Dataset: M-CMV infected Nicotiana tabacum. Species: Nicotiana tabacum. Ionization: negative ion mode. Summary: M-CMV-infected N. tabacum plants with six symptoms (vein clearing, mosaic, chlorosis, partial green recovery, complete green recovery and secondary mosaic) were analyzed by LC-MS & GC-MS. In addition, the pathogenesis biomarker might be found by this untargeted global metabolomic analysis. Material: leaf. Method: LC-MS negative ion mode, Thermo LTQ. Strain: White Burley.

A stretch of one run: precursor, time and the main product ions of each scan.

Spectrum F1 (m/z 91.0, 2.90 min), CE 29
m/z	height
73.0	1
90.7	100

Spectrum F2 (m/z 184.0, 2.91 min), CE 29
m/z	height
88.8	63
91.0	19
91.9	11
110.5	10
119.9	19
120.9	41
122.9	12
124.0	20
132.5	36
133.7	9
138.9	39
139.9	39
140.9	37
145.9	30
147.0	35
148.1	12
152.8	24
154.9	24
156.2	9
164.9	97
165.9	100
167.0	21

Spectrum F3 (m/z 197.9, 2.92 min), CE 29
m/z	height
180.8	100
197.9	7

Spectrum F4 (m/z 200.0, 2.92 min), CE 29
m/z	height
71.7	2
181.1	2
182.0	33
182.9	100
184.0	4
200.1	3

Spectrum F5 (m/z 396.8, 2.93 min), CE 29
m/z	height
197.9	100

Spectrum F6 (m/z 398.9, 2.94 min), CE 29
m/z	height
197.9	100
198.9	49
199.9	54

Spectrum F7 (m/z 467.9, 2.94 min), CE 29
m/z	height
181.0	11
197.9	100

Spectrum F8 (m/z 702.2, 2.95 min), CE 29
m/z	height
487.3	29
488.3	4
517.3	4
519.3	43
520.3	6
582.4	5
608.4	6
626.4	77
627.4	12
640.3	5
652.2	3
658.4	5
670.2	100
671.2	19
684.3	36
685.3	6

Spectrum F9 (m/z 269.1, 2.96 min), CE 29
m/z	height
100.7	8
112.9	4
142.9	3
158.9	5
160.9	100

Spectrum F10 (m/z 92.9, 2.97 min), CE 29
m/z	height
91.8	8
92.8	100

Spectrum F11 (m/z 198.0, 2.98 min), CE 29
m/z	height
180.8	100
181.9	8

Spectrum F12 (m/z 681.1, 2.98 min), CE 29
m/z	height
357.2	9
519.1	100

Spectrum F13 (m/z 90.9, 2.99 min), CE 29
m/z	height
59.9	1
73.0	1
89.1	1
90.7	100

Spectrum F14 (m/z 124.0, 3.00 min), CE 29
m/z	height
59.7	3
61.7	100
79.6	79
91.8	9
103.7	7
104.9	28
105.9	3
123.7	38

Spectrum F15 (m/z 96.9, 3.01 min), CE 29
m/z	height
52.7	3
96.7	100

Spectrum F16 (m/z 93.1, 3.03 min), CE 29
m/z	height
91.7	3
92.7	100

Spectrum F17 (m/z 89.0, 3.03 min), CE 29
m/z	height
75.9	1
88.7	100

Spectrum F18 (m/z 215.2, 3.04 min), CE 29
m/z	height
127.8	4
197.1	100
198.1	11

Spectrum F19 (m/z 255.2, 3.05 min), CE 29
m/z	height
124.9	2
146.1	2
168.0	17
168.9	3
171.1	4
192.0	3
209.3	2
210.8	8
212.0	22
225.1	2
225.8	2
228.3	5
237.0	8
240.0	100
241.1	13
242.5	3
255.1	69

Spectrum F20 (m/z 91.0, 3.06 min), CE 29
m/z	height
73.0	1
76.9	1
90.8	100

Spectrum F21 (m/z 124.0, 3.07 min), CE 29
m/z	height
61.1	4
61.7	100
79.6	81
91.8	7
103.9	13
104.9	25
105.9	8
124.0	45

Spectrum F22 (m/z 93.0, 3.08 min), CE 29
m/z	height
71.9	1
73.9	1
92.8	100

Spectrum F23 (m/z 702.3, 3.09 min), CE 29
m/z	height
487.3	32
488.3	7
517.3	5
519.2	28
520.2	6
582.3	3
608.5	4
626.3	100
627.5	24
640.2	4
652.4	3
658.2	4
670.2	86
671.3	22
684.3	33
685.4	13

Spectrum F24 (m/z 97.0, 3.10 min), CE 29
m/z	height
52.8	3
93.0	1
96.7	100

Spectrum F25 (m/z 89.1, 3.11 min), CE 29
m/z	height
87.9	16
88.7	100

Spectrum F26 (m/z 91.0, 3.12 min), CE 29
m/z	height
72.0	1
89.1	1
90.8	100

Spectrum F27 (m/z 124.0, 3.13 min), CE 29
m/z	height
59.8	4
61.2	22
61.8	100
78.9	17
79.7	87
90.8	4
92.0	7
92.9	3
103.7	17
104.8	21
105.9	5
123.8	55

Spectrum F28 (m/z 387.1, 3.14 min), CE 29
m/z	height
113.0	4
118.9	5
123.0	3
130.9	2
143.0	16
159.0	9
160.9	100
163.0	2
179.0	55
189.2	2
206.9	56
225.0	55
329.0	4
343.3	2
369.1	6

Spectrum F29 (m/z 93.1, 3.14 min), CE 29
m/z	height
73.9	1
92.8	100

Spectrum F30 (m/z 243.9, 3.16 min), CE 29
m/z	height
226.2	15
226.8	100
227.8	2

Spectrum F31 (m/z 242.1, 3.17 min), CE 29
m/z	height
224.9	100
226.0	8

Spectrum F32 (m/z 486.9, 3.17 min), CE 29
m/z	height
224.9	5
227.1	4
241.9	100
243.0	9
243.9	88

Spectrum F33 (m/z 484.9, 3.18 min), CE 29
m/z	height
224.9	4
241.8	100

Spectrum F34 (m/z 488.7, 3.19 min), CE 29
m/z	height
226.9	4
241.9	12
242.9	9
243.9	100
244.9	10

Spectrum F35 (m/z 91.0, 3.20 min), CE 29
m/z	height
90.0	19
90.8	100

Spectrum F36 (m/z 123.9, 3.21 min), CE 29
m/z	height
59.9	8
61.2	10
61.8	100
79.6	86
90.9	3
91.9	11
92.9	5
95.0	3
103.7	14
104.8	33
105.9	2
123.7	68

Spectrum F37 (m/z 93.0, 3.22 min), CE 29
m/z	height
60.0	1
61.9	1
73.9	1
92.8	100

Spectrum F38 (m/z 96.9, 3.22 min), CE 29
m/z	height
51.1	1
52.9	2
96.7	100

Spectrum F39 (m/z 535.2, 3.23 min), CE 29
m/z	height
435.1	4
503.1	100
504.2	14
517.2	9

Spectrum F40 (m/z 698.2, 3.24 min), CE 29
m/z	height
666.3	100
667.3	30

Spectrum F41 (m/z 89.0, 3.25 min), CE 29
m/z	height
87.8	13
88.7	100

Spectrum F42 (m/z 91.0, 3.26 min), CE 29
m/z	height
89.7	10
90.7	100

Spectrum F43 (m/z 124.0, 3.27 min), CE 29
m/z	height
61.6	100
79.1	13
79.8	63
90.8	6
91.9	3
92.9	5
96.6	3
103.8	8
104.8	16
105.8	5
123.8	45

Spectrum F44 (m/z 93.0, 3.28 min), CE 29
m/z	height
91.8	5
92.8	100

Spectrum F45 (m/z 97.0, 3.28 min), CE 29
m/z	height
52.7	4
96.7	100

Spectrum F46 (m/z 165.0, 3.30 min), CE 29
m/z	height
73.7	11
74.6	15
75.8	5
92.9	9
100.0	6
100.9	12
101.8	19
103.0	4
120.0	5
120.9	29
131.8	5
132.9	26
133.8	6
134.9	4
135.9	16
136.9	53
145.9	5
146.9	100
148.0	13
148.9	27
149.9	5
164.9	25

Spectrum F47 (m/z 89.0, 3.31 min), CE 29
m/z	height
87.7	13
88.7	100

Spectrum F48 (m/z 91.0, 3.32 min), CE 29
m/z	height
89.9	19
90.9	100

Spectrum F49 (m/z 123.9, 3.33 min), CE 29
m/z	height
59.8	5
61.7	100
78.5	4
79.5	63
90.8	3
92.0	7
93.0	3
103.7	6
104.9	23
105.8	2
123.9	42

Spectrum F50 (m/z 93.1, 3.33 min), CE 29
m/z	height
91.1	1
92.8	100

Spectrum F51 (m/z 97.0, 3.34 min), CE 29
m/z	height
52.7	2
96.7	100

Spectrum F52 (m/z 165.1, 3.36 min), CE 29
m/z	height
60.8	5
71.8	5
73.9	14
74.8	11
75.8	4
86.9	5
90.9	4
92.9	13
99.9	7
100.8	10
101.8	18
102.7	14
118.0	5
120.9	26
132.9	14
134.1	5
135.4	18
136.8	54
146.9	100
148.0	14
149.0	39
165.0	20

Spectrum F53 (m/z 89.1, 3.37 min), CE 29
m/z	height
87.7	11
88.7	100

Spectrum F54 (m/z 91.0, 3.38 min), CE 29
m/z	height
71.0	1
90.7	100

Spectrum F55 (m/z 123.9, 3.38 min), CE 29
m/z	height
59.9	3
61.7	100
79.0	16
79.8	69
90.7	4
91.9	3
93.0	5
94.1	3
95.0	3
103.8	10
104.8	27
105.9	4
123.7	45

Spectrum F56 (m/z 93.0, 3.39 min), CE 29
m/z	height
71.9	1
72.9	1
92.8	100

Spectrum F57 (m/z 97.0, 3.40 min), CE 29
m/z	height
52.7	3
96.8	100

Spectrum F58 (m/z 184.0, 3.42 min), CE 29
m/z	height
68.9	11
88.8	55
89.8	16
90.8	8
91.8	13
92.8	10
110.8	17
120.0	10
121.0	18
123.9	19
132.1	16
132.8	9
138.9	56
140.0	33
141.0	24
145.9	19
146.9	21
155.0	17
164.9	100
165.8	84
167.0	16
170.9	14

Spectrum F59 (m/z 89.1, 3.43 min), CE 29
m/z	height
87.9	19
88.7	100

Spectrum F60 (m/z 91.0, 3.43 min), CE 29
m/z	height
90.1	19
90.7	100

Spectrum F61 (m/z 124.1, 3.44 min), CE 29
m/z	height
59.8	4
61.7	100
79.2	31
79.9	41
91.8	10
103.9	8
104.8	19
105.8	3
123.9	42

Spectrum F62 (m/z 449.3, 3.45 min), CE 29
m/z	height
239.0	19
240.9	100
242.0	6
256.9	62
258.0	6
258.9	6
275.1	3
449.3	2

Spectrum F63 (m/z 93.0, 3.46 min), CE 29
m/z	height
91.0	1
92.7	100
